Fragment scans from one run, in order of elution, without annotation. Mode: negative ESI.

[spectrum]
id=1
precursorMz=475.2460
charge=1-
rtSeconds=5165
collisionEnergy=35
# m/e	rel. int.
152.991	14
195.043	11
277.232	19
325.085	10
343.329	13
388.767	10
429.185	40
430.321	11
431.240	100
447.712	23
456.361	19
457.336	40
458.357	40
459.243	9

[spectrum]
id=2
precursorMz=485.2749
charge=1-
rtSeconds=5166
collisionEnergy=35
# m/e	rel. int.
249.257	25
280.188	53
281.206	20
386.116	15
421.455	26
423.515	17
427.236	18
428.408	22
429.484	29
442.475	25
467.417	17
469.444	100
470.499	82
471.558	28

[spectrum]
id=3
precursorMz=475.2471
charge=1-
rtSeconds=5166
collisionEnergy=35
# m/e	rel. int.
277.228	14
387.371	12
391.092	21
407.403	29
415.491	13
429.468	33
430.311	13
431.110	24
431.808	45
446.883	17
457.135	100
458.154	54
459.327	16
460.415	42

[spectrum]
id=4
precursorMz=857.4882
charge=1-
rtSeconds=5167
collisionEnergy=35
# m/e	rel. int.
351.086	53
364.165	45
595.100	43
689.594	100
707.559	37
719.379	54
721.000	55
723.762	54
729.716	32
810.909	85
812.200	58
819.351	48
836.335	69
838.831	49

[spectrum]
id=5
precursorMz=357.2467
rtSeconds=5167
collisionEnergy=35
# m/e	rel. int.
187.063	2
199.241	3
201.191	2
215.217	4
257.256	2
271.241	2
273.277	2
285.313	7
311.309	4
313.330	5
315.281	3
323.302	11
339.295	100
341.211	11

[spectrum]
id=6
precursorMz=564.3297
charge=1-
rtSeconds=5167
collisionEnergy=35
# m/e	rel. int.
183.025	3
269.234	3
271.268	4
381.232	2
419.801	2
432.176	3
433.324	2
491.205	3
493.107	3
504.490	22
505.450	100
519.427	3
521.684	3
547.148	8

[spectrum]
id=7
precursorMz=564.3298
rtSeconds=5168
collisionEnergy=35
# m/e	rel. int.
269.102	4
270.153	9
432.106	3
444.230	1
504.378	100
520.317	1
546.270	1

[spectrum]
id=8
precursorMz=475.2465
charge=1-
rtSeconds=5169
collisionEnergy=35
# m/e	rel. int.
221.150	25
265.095	13
277.152	22
387.309	20
391.227	20
394.432	41
400.932	12
420.150	16
429.073	100
431.189	45
440.872	13
457.118	57
457.988	25
460.503	52

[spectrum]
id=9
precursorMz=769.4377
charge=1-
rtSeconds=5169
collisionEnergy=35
# m/e	rel. int.
431.497	62
455.071	32
559.220	41
591.645	60
676.357	36
685.852	88
723.110	49
727.681	50
733.457	40
734.561	46
740.741	39
741.719	39
751.043	100
760.074	61

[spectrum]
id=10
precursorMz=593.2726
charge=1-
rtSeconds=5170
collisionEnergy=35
# m/e	rel. int.
193.068	19
223.250	11
240.984	60
299.213	100
299.948	7
315.180	63
341.160	9
391.251	39
413.326	71
495.368	11
531.998	7
561.461	7
574.862	14
575.605	42

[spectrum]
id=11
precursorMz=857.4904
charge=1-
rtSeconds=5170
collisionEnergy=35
# m/e	rel. int.
395.387	22
539.346	77
625.720	23
688.428	28
715.883	63
723.681	21
759.843	27
766.086	29
794.136	67
803.814	56
810.665	40
811.337	91
837.249	21
839.466	100

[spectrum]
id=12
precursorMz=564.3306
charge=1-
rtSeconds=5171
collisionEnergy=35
# m/e	rel. int.
269.131	9
270.133	13
271.116	1
279.236	1
311.068	1
398.050	1
432.233	5
444.191	1
491.682	1
504.371	100
527.964	1
546.577	2

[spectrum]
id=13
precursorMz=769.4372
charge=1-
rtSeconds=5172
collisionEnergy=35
# m/e	rel. int.
397.274	45
511.905	48
534.148	26
545.633	21
589.568	34
591.064	69
593.131	34
639.077	48
658.427	49
661.411	45
700.525	100
723.389	64
733.947	25
760.278	61

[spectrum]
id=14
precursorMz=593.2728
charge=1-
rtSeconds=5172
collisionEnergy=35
# m/e	rel. int.
240.999	50
283.799	38
299.159	100
315.160	99
333.205	10
340.916	8
385.159	7
409.354	7
413.396	75
415.404	7
525.294	10
539.176	11
561.385	12
575.401	41

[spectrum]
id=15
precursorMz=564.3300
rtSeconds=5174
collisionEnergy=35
# m/e	rel. int.
269.056	13
270.013	17
271.249	2
306.802	1
312.212	4
431.222	3
432.249	7
468.470	2
504.363	100
518.219	1
546.281	4

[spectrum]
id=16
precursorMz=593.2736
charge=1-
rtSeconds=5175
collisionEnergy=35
# m/e	rel. int.
240.981	34
277.332	100
284.217	11
299.100	66
315.189	69
392.125	8
413.298	46
447.081	4
531.368	4
547.380	12
549.482	9
563.372	6
575.375	21
577.515	8

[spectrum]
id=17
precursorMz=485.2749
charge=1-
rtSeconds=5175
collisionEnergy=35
# m/e	rel. int.
281.175	13
349.171	16
395.654	17
401.800	44
422.487	17
425.509	17
427.435	29
429.352	20
441.111	72
451.146	19
469.366	100
470.495	15
471.253	34
472.423	22

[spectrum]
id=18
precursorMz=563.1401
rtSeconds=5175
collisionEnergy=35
# m/e	rel. int.
195.960	1
269.162	100
311.068	4
431.250	14
443.310	2
495.020	1
502.447	1
516.270	2
519.605	3
545.106	1

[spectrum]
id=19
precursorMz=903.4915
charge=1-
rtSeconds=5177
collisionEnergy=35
# m/e	rel. int.
406.244	28
571.121	28
625.728	42
636.310	17
665.257	25
727.730	89
741.750	100
777.523	22
799.325	38
812.971	15
819.365	37
841.665	15
864.937	47
885.799	44

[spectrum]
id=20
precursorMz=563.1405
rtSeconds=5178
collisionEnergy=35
# m/e	rel. int.
267.765	2
269.090	100
269.955	2
311.148	3
342.241	1
362.875	1
365.398	1
371.159	2
431.164	17
443.294	2
516.114	2
519.340	2
544.403	3
545.059	1

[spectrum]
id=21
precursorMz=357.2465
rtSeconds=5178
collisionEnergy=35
# m/e	rel. int.
185.179	3
201.090	4
213.243	4
215.100	7
229.149	3
257.315	5
271.164	7
285.294	5
297.296	5
299.362	7
315.393	4
323.395	15
339.282	100
341.294	19

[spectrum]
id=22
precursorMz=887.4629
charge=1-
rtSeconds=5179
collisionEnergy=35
# m/e	rel. int.
515.454	62
556.237	77
557.487	39
558.244	76
713.273	52
737.333	68
760.750	58
791.470	53
792.414	63
841.265	74
855.147	44
855.925	63
869.108	100
872.271	43

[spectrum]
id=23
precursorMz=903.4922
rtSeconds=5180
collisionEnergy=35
# m/e	rel. int.
385.060	28
517.063	24
581.121	12
611.504	39
623.549	25
638.672	15
684.907	28
719.344	19
723.496	16
773.092	12
857.095	52
859.295	27
864.736	24
885.475	100

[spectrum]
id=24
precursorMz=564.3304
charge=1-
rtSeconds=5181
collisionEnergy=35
# m/e	rel. int.
270.146	2
271.131	14
290.861	3
327.143	2
357.411	3
425.456	3
433.274	9
445.418	10
504.716	22
505.373	100
511.346	6
546.642	3
547.283	12
548.372	4

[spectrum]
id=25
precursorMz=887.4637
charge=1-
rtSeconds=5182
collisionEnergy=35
# m/e	rel. int.
293.095	34
305.155	36
446.434	20
556.637	52
564.629	31
695.467	63
787.216	47
789.469	54
799.856	74
803.311	27
825.790	26
826.472	48
841.295	100
843.239	52

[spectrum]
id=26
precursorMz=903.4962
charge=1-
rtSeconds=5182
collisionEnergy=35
# m/e	rel. int.
329.660	24
378.970	29
491.504	54
568.029	30
605.865	52
729.152	53
775.129	63
816.288	43
837.343	51
843.812	78
857.977	62
873.826	72
884.983	100
886.114	74

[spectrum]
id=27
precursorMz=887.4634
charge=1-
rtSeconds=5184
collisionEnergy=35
# m/e	rel. int.
351.410	15
519.681	18
537.111	21
577.463	17
601.047	33
655.429	51
671.993	23
673.321	27
751.226	31
802.832	19
804.659	13
821.327	36
841.191	100
845.610	21

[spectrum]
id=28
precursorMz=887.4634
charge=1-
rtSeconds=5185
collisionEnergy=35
# m/e	rel. int.
451.982	29
459.364	19
499.972	38
537.539	28
558.420	19
627.466	100
712.334	17
718.171	16
749.300	35
800.674	41
804.468	17
841.897	66
859.762	20
869.606	55

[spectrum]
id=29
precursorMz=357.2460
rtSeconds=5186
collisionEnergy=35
# m/e	rel. int.
186.917	3
200.985	3
215.158	6
229.141	8
243.246	3
257.244	6
271.187	7
285.249	6
287.356	3
297.333	5
301.352	3
313.181	4
339.297	100
341.255	14

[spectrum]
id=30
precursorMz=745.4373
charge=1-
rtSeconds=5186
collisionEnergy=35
# m/e	rel. int.
243.217	9
255.230	32
277.302	11
279.311	21
295.296	46
507.329	7
509.379	100
654.079	10
681.003	92
699.132	31
701.320	22
707.472	6
709.527	19
727.611	43

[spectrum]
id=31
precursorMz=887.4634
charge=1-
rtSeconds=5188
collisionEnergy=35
# m/e	rel. int.
397.168	62
398.097	46
536.185	78
566.457	29
792.839	31
827.526	46
828.552	32
842.589	20
845.292	21
849.581	29
852.710	100
870.130	39
870.956	19
884.205	57

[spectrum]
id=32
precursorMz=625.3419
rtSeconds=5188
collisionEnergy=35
# m/e	rel. int.
295.108	8
459.450	7
472.380	7
484.217	11
538.409	62
539.469	22
549.455	9
551.589	14
571.454	11
579.302	100
593.488	69
594.639	22
606.647	8
607.474	32

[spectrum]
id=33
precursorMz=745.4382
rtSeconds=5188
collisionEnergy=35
# m/e	rel. int.
255.283	9
295.298	29
415.372	23
509.490	100
539.100	9
569.465	15
577.745	8
671.266	15
681.084	84
699.068	15
701.369	24
709.411	13
712.863	8
727.338	32

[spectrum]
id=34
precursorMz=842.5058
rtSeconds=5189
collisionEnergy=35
# m/e	rel. int.
288.188	33
379.014	42
397.209	48
494.822	24
606.755	22
675.975	86
706.628	17
714.483	16
746.753	100
757.980	17
798.368	27
823.803	18
824.523	21
828.792	25

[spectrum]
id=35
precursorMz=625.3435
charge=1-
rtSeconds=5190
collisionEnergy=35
# m/e	rel. int.
249.203	7
291.155	6
334.785	7
370.333	6
534.793	7
538.195	23
539.276	34
557.106	12
561.368	8
579.357	100
582.424	12
593.354	71
609.690	8
616.928	7

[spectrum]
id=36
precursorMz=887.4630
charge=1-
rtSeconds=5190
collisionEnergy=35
# m/e	rel. int.
397.338	26
542.161	29
576.548	34
724.529	21
725.474	33
728.736	31
732.425	41
768.593	33
788.664	34
815.965	63
841.875	100
851.602	41
852.594	27
883.771	28

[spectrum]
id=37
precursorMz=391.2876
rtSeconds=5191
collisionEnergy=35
# m/e	rel. int.
262.156	2
277.954	3
293.291	3
299.320	6
327.257	14
337.263	11
345.220	100
347.111	6
355.198	3
359.169	1
363.154	2
371.264	1
373.279	49
387.039	1

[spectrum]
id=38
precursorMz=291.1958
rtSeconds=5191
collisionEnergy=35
# m/e	rel. int.
165.022	5
171.072	7
185.151	74
197.013	9
205.131	4
209.114	9
219.209	5
223.148	8
245.115	5
247.306	57
249.167	6
263.305	4
273.283	100
275.156	3

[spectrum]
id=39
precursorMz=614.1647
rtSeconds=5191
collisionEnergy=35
# m/e	rel. int.
217.009	14
277.258	13
291.312	21
371.370	31
423.397	20
480.280	37
490.101	16
530.207	23
551.108	25
554.323	26
567.286	24
568.295	51
581.381	30
595.772	100

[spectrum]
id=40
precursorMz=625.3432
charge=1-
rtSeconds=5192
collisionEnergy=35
# m/e	rel. int.
249.312	10
278.161	8
311.338	8
367.323	12
415.490	16
507.142	13
511.561	9
525.270	11
538.299	32
557.486	12
579.436	100
592.408	9
593.224	31
607.671	18

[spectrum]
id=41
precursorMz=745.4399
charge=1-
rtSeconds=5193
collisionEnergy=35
# m/e	rel. int.
212.915	6
233.234	6
295.253	11
382.303	10
508.193	7
509.444	68
594.545	7
628.004	6
655.263	6
661.388	13
681.000	100
709.127	16
713.378	10
727.534	24

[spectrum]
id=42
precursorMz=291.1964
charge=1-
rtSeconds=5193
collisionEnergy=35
# m/e	rel. int.
125.110	8
167.164	5
171.080	7
179.150	3
185.083	88
193.090	3
197.146	14
199.239	3
209.129	12
213.114	3
223.075	5
247.215	35
273.207	100
275.167	5

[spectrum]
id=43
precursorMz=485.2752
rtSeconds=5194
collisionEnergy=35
# m/e	rel. int.
256.170	21
280.336	74
339.236	21
367.092	19
386.475	28
425.280	17
428.355	70
429.376	16
430.744	53
438.928	19
467.294	19
469.495	36
470.495	100
475.422	20

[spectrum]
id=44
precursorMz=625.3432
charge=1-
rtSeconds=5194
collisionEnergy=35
# m/e	rel. int.
398.328	13
414.477	10
468.429	14
520.719	8
538.331	10
539.362	24
559.795	13
563.242	9
566.608	22
580.329	100
582.327	12
593.932	14
607.688	58
617.287	15

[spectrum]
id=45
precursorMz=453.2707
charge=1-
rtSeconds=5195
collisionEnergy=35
# m/e	rel. int.
407.406	100
434.990	6
435.697	1

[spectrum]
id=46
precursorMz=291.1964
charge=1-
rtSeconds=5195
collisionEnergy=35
# m/e	rel. int.
124.996	6
171.098	14
185.140	100
193.189	10
197.150	19
199.198	6
209.170	10
213.168	4
223.245	7
229.049	4
245.201	5
247.180	36
273.176	88
275.326	3

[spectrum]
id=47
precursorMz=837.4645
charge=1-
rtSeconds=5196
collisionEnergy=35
# m/e	rel. int.
521.354	18
534.497	12
555.260	12
713.460	30
777.277	64
779.562	18
790.561	29
791.599	100
793.909	16
798.455	22
801.679	31
815.384	20
818.380	51
819.640	63

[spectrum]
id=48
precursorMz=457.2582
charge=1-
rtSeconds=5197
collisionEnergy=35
# m/e	rel. int.
145.018	100
163.158	9
213.160	3
311.357	8
353.188	3
367.318	2
373.049	3
393.069	5
395.132	3
410.479	4
411.463	10
412.917	10
439.272	19
454.233	2

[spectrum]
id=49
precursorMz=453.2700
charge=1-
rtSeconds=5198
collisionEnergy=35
# m/e	rel. int.
255.344	4
407.343	100
407.947	1
435.089	8

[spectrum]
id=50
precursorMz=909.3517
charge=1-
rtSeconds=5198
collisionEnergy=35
# m/e	rel. int.
468.124	35
721.792	33
729.014	38
739.162	42
758.695	50
761.538	38
803.734	42
824.957	47
845.113	81
862.642	71
864.586	45
872.431	36
890.912	69
891.516	100

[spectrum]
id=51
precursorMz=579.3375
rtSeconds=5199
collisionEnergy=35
# m/e	rel. int.
253.000	3
297.119	8
323.129	22
341.198	100
361.106	3
399.271	4
478.268	4
515.751	6
517.590	4
521.056	4
534.493	7
535.492	18
550.310	5
561.517	27

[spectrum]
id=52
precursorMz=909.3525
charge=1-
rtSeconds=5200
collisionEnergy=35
# m/e	rel. int.
535.204	64
553.166	31
575.651	22
603.039	41
613.225	49
613.924	25
729.025	32
761.618	29
777.817	26
796.537	63
872.872	92
877.689	100
887.228	65
890.691	68

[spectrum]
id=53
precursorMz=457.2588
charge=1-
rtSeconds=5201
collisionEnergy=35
# m/e	rel. int.
145.004	100
163.052	9
311.109	8
315.181	3
373.385	3
385.136	6
393.054	3
395.254	3
397.310	3
403.247	3
411.407	7
413.380	15
439.241	26
440.080	4

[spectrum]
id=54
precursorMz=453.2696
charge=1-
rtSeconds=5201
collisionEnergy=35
# m/e	rel. int.
407.330	100
407.957	1
435.001	5

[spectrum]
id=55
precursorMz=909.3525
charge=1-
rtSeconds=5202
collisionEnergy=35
# m/e	rel. int.
551.087	40
576.504	40
587.485	38
600.419	100
728.215	62
729.517	86
731.381	57
767.798	42
775.325	72
863.749	83
865.636	77
866.328	49
891.951	71
892.614	48

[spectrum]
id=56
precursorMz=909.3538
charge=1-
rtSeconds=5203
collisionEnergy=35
# m/e	rel. int.
303.245	47
371.244	23
470.156	57
563.263	30
578.790	44
745.276	100
849.258	41
850.049	25
862.439	46
863.118	25
864.799	52
867.063	41
890.495	26
905.691	18

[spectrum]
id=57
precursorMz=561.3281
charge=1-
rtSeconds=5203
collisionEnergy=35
# m/e	rel. int.
234.884	4
346.659	4
408.992	5
449.656	5
454.833	3
461.724	4
477.468	4
482.784	6
483.721	3
499.685	2
501.469	8
515.171	100
525.616	3
543.547	12

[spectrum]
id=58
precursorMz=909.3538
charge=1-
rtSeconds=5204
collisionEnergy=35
# m/e	rel. int.
253.130	44
266.071	67
553.148	44
569.487	53
597.220	31
671.350	100
713.120	49
729.686	54
764.477	42
814.303	73
834.378	33
863.516	73
874.299	83
892.667	92

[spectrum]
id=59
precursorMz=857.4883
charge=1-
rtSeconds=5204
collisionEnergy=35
# m/e	rel. int.
415.203	34
423.268	16
525.395	14
572.691	14
677.418	27
686.497	17
723.607	22
755.364	36
772.917	63
773.767	21
811.270	100
812.992	30
820.976	15
839.530	79

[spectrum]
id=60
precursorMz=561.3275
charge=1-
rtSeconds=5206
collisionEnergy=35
# m/e	rel. int.
253.101	6
279.319	67
325.249	2
361.394	5
430.828	6
459.186	6
469.352	2
493.238	5
515.288	100
527.786	6
541.431	3
542.955	6
543.581	13
547.260	2

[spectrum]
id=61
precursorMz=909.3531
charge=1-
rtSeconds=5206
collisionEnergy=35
# m/e	rel. int.
711.505	7
766.208	8
773.562	13
775.583	8
845.884	29
851.783	11
854.817	5
863.372	30
865.511	6
866.264	11
874.532	5
891.529	100
892.344	24
893.306	9

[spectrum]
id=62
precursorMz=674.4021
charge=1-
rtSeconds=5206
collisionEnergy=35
# m/e	rel. int.
215.193	100
279.286	76
343.924	4
411.320	3
412.335	6
458.549	5
476.391	34
532.768	5
571.994	6
580.941	5
606.451	3
628.292	20
630.148	8
645.892	3

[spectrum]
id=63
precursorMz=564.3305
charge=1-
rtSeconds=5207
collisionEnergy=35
# m/e	rel. int.
269.127	18
270.175	19
312.279	1
354.200	1
432.362	6
444.276	1
480.420	1
504.386	100
505.372	1
517.715	1
546.575	3

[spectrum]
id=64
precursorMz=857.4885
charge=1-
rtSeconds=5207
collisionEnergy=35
# m/e	rel. int.
343.021	25
419.347	37
577.736	73
629.673	26
673.871	31
688.643	73
769.688	53
777.430	25
800.755	27
811.182	87
813.028	36
816.355	75
834.595	100
842.621	22

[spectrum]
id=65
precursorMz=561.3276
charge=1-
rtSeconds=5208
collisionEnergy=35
# m/e	rel. int.
253.128	2
283.276	4
345.244	3
359.171	2
375.111	2
433.729	2
455.185	4
461.444	2
476.907	5
515.239	100
523.319	2
525.286	3
543.636	6
545.680	2

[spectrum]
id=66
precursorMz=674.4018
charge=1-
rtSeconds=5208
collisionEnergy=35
# m/e	rel. int.
215.141	75
279.322	100
324.342	2
377.308	2
394.281	3
458.437	4
476.325	41
492.327	3
606.249	3
627.990	3
629.905	4
630.512	2
655.907	15
656.781	2

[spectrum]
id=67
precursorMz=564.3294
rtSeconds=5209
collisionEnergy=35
# m/e	rel. int.
269.010	22
270.167	27
271.330	1
431.185	4
432.308	4
444.419	2
448.396	1
475.786	1
480.529	2
504.370	100
506.689	1
517.752	3
545.741	2
546.475	2

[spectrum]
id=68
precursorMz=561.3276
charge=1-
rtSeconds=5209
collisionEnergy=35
# m/e	rel. int.
253.266	3
269.122	100
279.222	10
280.317	9
281.226	2
283.063	2
311.185	2
431.263	20
478.285	19
486.327	3
501.403	2
502.228	3
516.181	27
544.436	3

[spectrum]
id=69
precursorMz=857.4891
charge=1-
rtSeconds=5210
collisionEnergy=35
# m/e	rel. int.
401.367	46
443.441	70
539.461	34
551.838	21
587.397	35
689.118	47
706.502	18
723.799	33
731.447	100
760.548	21
810.612	54
811.615	79
840.618	26
851.030	18

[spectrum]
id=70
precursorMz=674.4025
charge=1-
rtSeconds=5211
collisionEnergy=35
# m/e	rel. int.
215.181	99
279.265	100
412.326	5
457.340	3
458.417	10
476.370	32
479.289	3
611.580	3
628.143	4
630.051	3
635.981	3
637.857	3
656.683	5
659.279	2

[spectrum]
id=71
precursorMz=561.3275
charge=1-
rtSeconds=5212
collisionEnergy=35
# m/e	rel. int.
269.147	100
280.271	11
311.269	3
318.190	2
347.267	2
390.042	1
413.263	3
431.293	15
472.393	1
475.474	2
478.326	14
493.966	2
516.280	39
544.186	3

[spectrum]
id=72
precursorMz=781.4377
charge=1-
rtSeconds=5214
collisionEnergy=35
# m/e	rel. int.
465.459	5
501.236	14
510.948	7
533.351	14
540.388	11
573.745	8
635.416	10
705.134	12
735.307	100
737.328	12
743.257	7
752.880	9
758.169	11
763.194	15

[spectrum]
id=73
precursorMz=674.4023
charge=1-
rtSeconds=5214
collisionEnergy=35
# m/e	rel. int.
215.243	100
216.205	33
231.085	7
279.188	93
280.230	66
476.371	10
477.314	29
525.291	8
539.144	38
606.510	7
629.192	26
631.475	11
643.420	13
657.522	17

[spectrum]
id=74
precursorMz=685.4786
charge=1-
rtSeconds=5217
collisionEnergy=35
# m/e	rel. int.
255.161	18
279.267	100
337.168	6
423.272	11
426.424	5
465.451	8
531.729	6
601.588	4
613.368	5
639.316	7
653.503	6
666.550	5
667.725	8
668.367	4

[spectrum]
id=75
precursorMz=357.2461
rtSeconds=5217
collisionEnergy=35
# m/e	rel. int.
201.028	3
214.887	5
229.144	3
243.143	4
255.246	4
257.211	4
271.307	5
285.212	8
287.349	3
299.336	4
313.372	6
323.334	10
339.298	100
341.329	10

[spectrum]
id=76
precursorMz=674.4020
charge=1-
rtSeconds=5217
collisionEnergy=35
# m/e	rel. int.
215.072	79
216.096	36
279.215	100
280.347	39
344.070	9
362.200	6
412.796	16
449.532	10
476.399	29
477.536	35
529.524	5
610.902	6
629.052	18
657.412	13

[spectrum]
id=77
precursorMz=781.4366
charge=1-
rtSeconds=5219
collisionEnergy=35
# m/e	rel. int.
291.194	16
339.129	19
361.825	12
395.211	22
441.882	12
499.685	39
535.033	17
575.598	26
641.763	14
681.175	19
735.460	70
737.611	18
762.883	39
763.648	100

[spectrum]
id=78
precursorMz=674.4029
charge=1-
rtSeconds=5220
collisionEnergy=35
# m/e	rel. int.
215.149	100
216.071	16
279.292	66
280.257	36
394.064	7
412.196	9
476.294	34
477.337	27
491.985	9
516.029	8
629.406	22
639.107	14
656.248	8
657.668	15

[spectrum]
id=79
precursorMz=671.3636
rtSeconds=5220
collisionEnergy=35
# m/e	rel. int.
249.202	71
293.143	18
395.041	26
493.946	32
608.572	21
611.422	30
624.840	36
625.475	60
635.216	18
643.347	17
648.884	52
650.181	21
653.042	100
653.768	70

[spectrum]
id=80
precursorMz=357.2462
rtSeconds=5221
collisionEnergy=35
# m/e	rel. int.
185.046	4
201.159	8
215.038	5
229.228	3
243.166	3
259.273	3
271.233	7
285.266	9
301.067	6
311.182	3
315.342	7
322.791	7
339.282	100
341.312	19

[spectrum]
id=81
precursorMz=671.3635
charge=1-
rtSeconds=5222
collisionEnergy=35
# m/e	rel. int.
326.687	29
339.211	24
377.146	26
395.116	18
399.279	16
419.706	22
487.394	17
543.051	53
607.152	21
609.676	26
611.609	31
625.314	21
626.991	55
653.450	100

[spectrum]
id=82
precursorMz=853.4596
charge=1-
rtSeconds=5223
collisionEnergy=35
# m/e	rel. int.
355.248	19
469.020	16
485.506	22
585.260	29
647.665	28
669.552	17
755.580	18
806.676	22
807.678	58
809.416	32
810.678	100
816.952	14
834.640	16
835.645	32

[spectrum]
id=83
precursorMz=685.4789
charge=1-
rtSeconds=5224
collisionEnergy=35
# m/e	rel. int.
279.224	100
295.274	4
309.220	3
411.386	3
423.368	20
447.283	4
455.385	6
620.692	4
625.369	6
639.306	14
658.783	5
666.679	5
667.424	29
669.477	6

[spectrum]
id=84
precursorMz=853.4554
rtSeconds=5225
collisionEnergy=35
# m/e	rel. int.
335.252	29
503.162	25
543.221	41
626.350	39
765.245	45
766.981	35
780.396	27
795.402	67
798.079	100
805.471	27
807.844	48
817.281	81
834.699	18
835.398	40

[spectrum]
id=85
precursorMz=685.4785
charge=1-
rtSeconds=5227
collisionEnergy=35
# m/e	rel. int.
279.261	100
311.031	3
338.132	3
423.450	8
429.193	6
605.754	3
623.678	5
624.528	9
627.093	4
639.227	17
641.266	19
652.999	6
667.689	19
668.563	3

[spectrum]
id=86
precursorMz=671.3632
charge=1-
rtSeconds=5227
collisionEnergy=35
# m/e	rel. int.
249.218	58
367.330	15
377.093	18
501.061	17
539.294	17
543.260	15
564.639	18
587.276	19
611.485	33
623.882	21
625.194	75
627.102	60
635.458	18
653.365	100

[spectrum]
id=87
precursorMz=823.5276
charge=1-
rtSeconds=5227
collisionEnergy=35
# m/e	rel. int.
446.443	3
480.989	3
527.273	3
545.435	9
563.546	4
621.449	2
739.352	3
749.303	4
763.502	100
777.760	4
787.576	2
791.329	6
805.541	11
806.643	2

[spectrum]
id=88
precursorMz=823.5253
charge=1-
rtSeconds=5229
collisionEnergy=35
# m/e	rel. int.
269.094	3
345.298	3
460.424	4
545.269	22
552.413	12
562.941	10
670.273	6
692.553	3
739.504	5
763.519	100
777.252	7
787.461	4
804.769	4
805.644	17

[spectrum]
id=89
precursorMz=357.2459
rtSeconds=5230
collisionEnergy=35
# m/e	rel. int.
171.065	3
200.985	7
215.063	6
257.261	4
263.297	3
271.104	5
283.147	2
285.210	6
313.185	3
321.346	3
323.198	15
329.326	2
339.250	100
341.204	13

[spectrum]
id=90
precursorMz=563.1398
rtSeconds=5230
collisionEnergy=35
# m/e	rel. int.
235.820	3
269.128	100
311.176	4
391.307	3
431.242	17
443.208	5
471.249	2
501.106	2
515.651	2
516.297	2
517.145	2
527.236	3
543.297	2
545.211	8

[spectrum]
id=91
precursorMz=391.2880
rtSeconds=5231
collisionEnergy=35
# m/e	rel. int.
293.360	2
299.311	4
318.973	1
333.276	2
345.250	100
347.379	6
353.853	1
373.347	28
374.180	2
375.359	2

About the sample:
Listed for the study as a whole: Petroselinum crispum, blank sample
Instrument: LTQ-FT (Thermo Fisher Scientific)
Sample: tissue: shoot; organism: Petroselinum crispum; cultivar: Paramount; treatment: cultivation shelf grown, 34S labeled
Dataset: LC-MS analysis of parsley
